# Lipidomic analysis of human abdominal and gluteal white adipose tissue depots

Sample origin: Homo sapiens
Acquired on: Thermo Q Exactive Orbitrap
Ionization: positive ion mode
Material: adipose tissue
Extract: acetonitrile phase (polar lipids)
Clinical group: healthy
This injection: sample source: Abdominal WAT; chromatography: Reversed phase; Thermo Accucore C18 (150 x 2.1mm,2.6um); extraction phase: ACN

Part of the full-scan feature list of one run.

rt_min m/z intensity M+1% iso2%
9.91 513.4197 7.8e4 - -
9.96 816.5941 3.8e5 - -
9.96 518.4931 3.1e5 - -
9.96 265.2164 8.3e4 - -
10.00 728.5626 4.7e5 - -
10.00 751.5719 4.6e5 39 -
10.00 812.5547 3.2e5 70 -
10.00 754.5735 2.7e5 52 -
10.00 768.0467 2.1e5 - -
10.00 891.5451 1.9e5 - -
10.00 838.7493 1.0e5 - -
10.00 279.1805 9.2e4 - -
10.00 571.4612 8.9e4 - -
10.00 283.2268 8.2e4 - -
10.05 838.5574 4.8e5 49 -
10.05 792.5507 2.8e5 84 -
10.05 878.5198 2.7e5 - -
10.05 864.5164 2.4e5 - -
10.05 900.5039 2.3e5 - -
10.05 1052.5002 1.8e5 - -
10.05 906.4986 1.7e5 - -
10.05 942.5427 1.6e5 - -
10.05 974.4844 1.3e5 - -
10.05 584.3812 8.3e4 - -
10.09 698.5117 4.9e5 50 -
10.09 522.5979 3.9e5 36 -
10.09 758.4574 3.5e5 49 -
10.09 984.5133 3.4e5 39 -
10.09 784.4868 2.2e5 - -
10.09 858.5212 1.6e5 - -
10.09 865.7684 1.1e5 - -
10.09 670.5612 1.1e5 - -
10.09 637.9703 9.9e4 - -
10.09 298.2462 8.7e4 - -
10.09 878.8157 6.3e4 - -
10.14 776.5432 2.1e5 66 -
10.14 371.3272 1.0e5 - -
10.14 300.2175 9.6e4 - -
10.14 296.2302 9.2e4 - -
10.14 385.1785 9.0e4 - -
10.14 518.4329 7.4e4 - -
10.14 421.3359 7.3e4 - -
10.14 469.3934 7.1e4 - -
10.14 657.5868 7.0e4 - -
10.23 876.8020 9.3e4 - -
10.23 306.8518 9.1e4 - -
10.23 314.2773 7.1e4 - -
10.23 505.8637 7.1e4 - -
10.23 613.5596 6.9e4 - -
10.27 497.4568 1.4e5 - -
10.27 736.5320 1.1e5 - -
10.27 272.9446 9.0e4 - -
10.32 764.5206 2.8e5 33 -
10.32 730.5742 1.9e5 - -
10.32 514.4836 1.1e5 - -
10.32 362.2903 9.3e4 - -
10.32 520.5097 8.4e4 - -
10.32 299.2218 6.6e4 - -
10.36 770.5108 4.4e5 50 -
10.36 911.5702 3.0e5 48 -
10.36 822.5433 2.8e5 - -
10.36 531.4871 2.7e5 - -
10.36 760.4875 2.3e5 - -
10.36 778.0735 2.1e5 110 -
10.36 788.5949 2.0e5 - -
10.36 785.6634 1.5e5 - -
10.36 785.5133 1.2e5 - -
10.36 521.6581 9.5e4 - -
10.36 426.8416 7.5e4 - -
10.36 823.7567 7.5e4 - -
10.36 307.1901 7.1e4 - -
10.41 818.6047 4.1e5 62 -
10.41 860.5707 3.6e5 - -
10.41 791.0798 3.0e5 - -
10.41 856.5428 2.9e5 61 -
10.41 776.0979 2.9e5 - -
10.41 519.4391 2.8e5 - -
10.41 751.6024 2.3e5 - -
10.41 833.5503 2.2e5 - -
10.41 290.8667 1.0e5 - -
10.41 373.2952 8.2e4 - -
10.41 531.4415 8.1e4 - -
10.41 549.9185 7.7e4 - -
10.41 319.2844 7.5e4 - -
10.45 738.5419 4.6e5 43 -
10.45 794.5661 3.6e5 - -
10.45 712.5261 3.4e5 52 -
10.45 505.3909 1.2e5 - -
10.45 336.1287 1.1e5 - -
10.45 341.2325 9.5e4 - -
10.45 342.3732 8.0e4 - -
10.45 268.1990 7.6e4 - -
10.50 818.5682 1.5e5 - -
10.50 294.2407 1.0e5 - -
10.50 544.4225 8.2e4 - -
10.50 376.2697 7.9e4 - -
10.50 494.3537 7.4e4 - -
10.54 511.3559 1.5e5 - -
10.54 822.6002 9.8e4 - -
10.54 422.8824 9.6e4 - -
10.54 369.8880 9.6e4 - -
10.54 257.0999 6.2e4 - -
10.59 780.6334 4.5e5 50 19
10.59 739.5741 1.4e5 - -
10.59 556.5312 1.2e5 - -
10.59 270.9778 1.1e5 - -
10.59 372.1362 1.1e5 - -
10.59 642.5318 9.9e4 - -
10.59 624.8485 9.6e4 - -
10.59 505.8631 9.5e4 - -
10.59 311.9291 9.3e4 - -
10.63 533.4548 4.5e5 - -
10.63 514.3766 8.3e4 - -
10.63 469.3933 7.9e4 - -
10.63 647.4873 7.8e4 - -
10.63 285.2425 7.7e4 - -
10.68 820.6211 2.9e5 - -
10.68 561.4499 2.4e5 - -
10.68 511.4727 1.9e5 - -
10.68 528.4994 1.7e5 - -
10.73 593.4183 4.9e5 40 -
10.73 794.5094 4.4e5 48 -
10.73 832.5439 3.8e5 - -
10.73 446.3482 7.2e4 - -
10.77 776.5589 4.2e5 60 -
10.77 836.4804 4.0e5 36 -
10.77 753.4245 3.6e5 - -
10.77 668.6197 3.3e5 50 -
10.77 605.5509 2.4e5 - -
10.77 1045.6529 2.2e5 - -
10.77 904.4666 2.1e5 - -
10.77 802.5153 2.0e5 - -
10.77 383.3157 2.0e5 - -
10.77 563.4670 1.8e5 - -
10.77 376.3065 1.2e5 - -
10.77 583.5109 1.1e5 - -
10.77 552.1972 8.7e4 - -
10.77 304.1544 8.7e4 - -
10.77 291.1951 8.4e4 - -
10.82 856.5052 3.7e5 40 -
10.82 607.3914 3.5e5 - -
10.82 1075.7122 2.9e5 53 -
10.82 680.5287 2.9e5 - -
10.82 685.3741 2.4e5 - -
10.82 924.4941 1.6e5 - -
10.82 826.4509 9.9e4 - -
10.82 251.0004 9.7e4 - -
10.82 279.1804 8.9e4 - -
10.82 741.5615 8.3e4 - -
10.82 300.2171 8.0e4 - -
10.86 300.2020 1.0e5 - -
10.86 433.3320 8.3e4 - -
10.86 311.2575 8.3e4 - -
10.86 644.4951 7.5e4 - -
10.86 404.3011 7.4e4 - -
10.91 547.4719 1.6e5 - -
10.91 424.8972 1.0e5 - -
10.91 358.8541 7.8e4 - -
10.95 582.5102 2.1e5 - -
10.95 534.4580 1.5e5 - -
10.95 290.8668 1.2e5 - -
10.95 324.2171 1.1e5 - -
10.95 464.3743 9.4e4 - -
10.95 308.2797 8.0e4 - -
11.00 587.4652 2.6e5 - -
11.00 613.4810 1.4e5 - -
11.00 608.5252 1.4e5 - -
11.00 408.2304 8.8e4 - -
11.00 414.1828 7.1e4 - -
11.04 812.4789 3.7e5 - -
11.04 531.4093 1.0e5 - -
11.04 768.6635 9.1e4 - -
11.08 778.5712 3.2e5 - -
11.08 730.5383 1.9e5 - -
11.08 814.5714 1.4e5 - -
11.08 294.2408 1.1e5 - -
11.08 261.1117 8.1e4 - -
11.08 253.1800 7.6e4 - -
11.08 388.3422 7.4e4 - -
11.13 551.2183 3.2e5 - -
11.13 1072.3100 2.8e5 - -
11.13 603.4593 1.5e5 - -
11.13 820.5824 1.3e5 - -
11.13 488.3594 9.8e4 - -
11.13 483.3417 9.4e4 - -
11.13 319.2844 8.1e4 - -
11.17 986.5290 3.2e5 47 -
11.17 880.5366 2.7e5 - -
11.17 902.5170 2.7e5 - -
11.17 598.5045 1.8e5 - -
11.17 893.5608 1.4e5 - -
11.17 925.5026 1.3e5 - -
11.17 642.5308 1.1e5 - -
11.17 688.5247 1.1e5 - -
11.17 944.5600 1.0e5 - -
11.17 795.0681 9.7e4 - -
11.17 257.1901 8.6e4 - -
11.22 770.0612 4.5e5 - -
11.22 797.0825 2.9e5 - -
11.22 704.5562 2.7e5 62 -
